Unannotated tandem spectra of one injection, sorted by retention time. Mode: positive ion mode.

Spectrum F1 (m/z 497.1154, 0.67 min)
136.060:999 437.152:171 177.031:163 348.070:159 293.098:115 428.036:87 231.042:78 130.049:75 137.062:72 261.125:66 159.058:48 142.085:46 438.152:44 335.081:43 184.097:41

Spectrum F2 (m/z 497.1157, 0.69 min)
136.060:999 177.032:162 437.152:157 348.070:120 293.096:97 428.035:92 130.048:81 261.125:73 137.063:69 231.043:62 184.096:56 335.085:45 159.056:45 334.124:44 142.085:42

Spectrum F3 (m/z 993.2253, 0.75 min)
566.196:999 993.228:443 464.128:315 567.197:231 437.152:207 646.164:204 568.194:116 250.093:101 348.069:90 306.078:83 419.100:82 548.184:69 864.182:58 159.056:54 647.166:52 335.084:51 517.122:49 465.129:47 439.150:44 177.031:42 438.156:41 293.098:40

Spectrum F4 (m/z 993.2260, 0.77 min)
566.195:999 993.226:467 464.126:308 437.155:287 567.197:280 646.161:194 568.191:144 306.076:134 250.093:112 348.071:84 465.129:68 864.169:68 517.122:64 177.032:60 503.155:59 548.187:59 335.084:56 647.163:55 419.109:53 293.093:51 341.089:48 136.061:46

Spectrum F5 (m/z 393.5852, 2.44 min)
136.060:999 243.087:219 341.122:138 359.136:108 232.081:86 137.064:81 172.082:63 178.074:49 198.065:47 244.090:42 148.061:40

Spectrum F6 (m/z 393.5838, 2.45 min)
136.060:999 243.085:209 341.121:139 137.059:102 359.134:78 232.082:76 119.035:74 149.022:65 178.069:59 348.071:58 214.070:52 172.082:47 148.058:44 334.095:43 198.104:43

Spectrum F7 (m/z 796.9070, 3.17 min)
796.907:999 505.276:346 673.366:234 294.181:173 388.150:145 459.184:142 212.101:128 506.282:120 129.101:102 259.103:96 700.361:92 256.093:86 674.365:83 147.108:74 274.101:69 488.260:65 442.163:61 169.096:57 788.899:52 441.187:51 199.069:50 217.081:50

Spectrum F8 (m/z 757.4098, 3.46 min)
284.160:999 383.227:617 256.165:275 185.091:240 496.310:181 285.160:180 243.133:116 384.232:101 375.186:85 244.093:67 262.105:58 213.158:53 497.317:52 215.141:51 257.166:48 133.057:46 185.163:45 270.174:42

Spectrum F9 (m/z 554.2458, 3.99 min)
554.247:999 536.237:216 518.227:65 537.245:50 133.085:44 89.057:31 519.222:25 500.216:24

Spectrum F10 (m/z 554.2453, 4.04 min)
554.246:999 536.235:366 537.236:93 518.225:86 538.232:35 500.213:26 519.221:24 545.740:15

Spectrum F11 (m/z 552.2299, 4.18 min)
552.230:999 534.215:107 535.220:50 536.226:39

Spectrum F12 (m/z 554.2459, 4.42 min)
554.246:999 536.236:132 537.237:44 518.226:30 500.217:21 395.255:18 148.002:16 538.274:15 502.260:14 520.276:13 538.252:12 413.261:12 519.231:12 484.247:12 503.258:11 501.227:9 337.251:8 521.267:7

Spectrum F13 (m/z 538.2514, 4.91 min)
538.251:999 520.241:181 502.230:114 521.239:58 503.233:36 504.227:23 522.241:15

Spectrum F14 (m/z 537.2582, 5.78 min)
123.054:999 119.085:790 135.080:459 120.088:80 124.057:55 107.082:53 136.082:50 147.065:48

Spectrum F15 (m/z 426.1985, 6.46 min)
426.199:999 307.191:106 408.187:53 357.191:40 365.190:40

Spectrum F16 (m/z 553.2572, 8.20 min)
553.257:999 550.636:181 551.639:127

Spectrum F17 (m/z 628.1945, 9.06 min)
355.069:999 223.062:614 285.010:305 356.071:300 299.060:249 281.050:214 225.040:183 359.027:170 266.996:160 371.102:130 357.068:128 224.062:124 300.059:118 341.019:100 429.086:76 301.060:63 149.043:59 625.025:58 297.079:56 207.032:54 373.084:53 430.093:50

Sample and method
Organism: Mus musculus
Mass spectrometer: impact
Preparation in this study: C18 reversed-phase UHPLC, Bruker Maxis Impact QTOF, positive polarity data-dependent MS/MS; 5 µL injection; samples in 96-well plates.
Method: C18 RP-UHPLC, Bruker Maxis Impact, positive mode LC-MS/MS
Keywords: GNPS, Metabolomics, mus musculus
Repository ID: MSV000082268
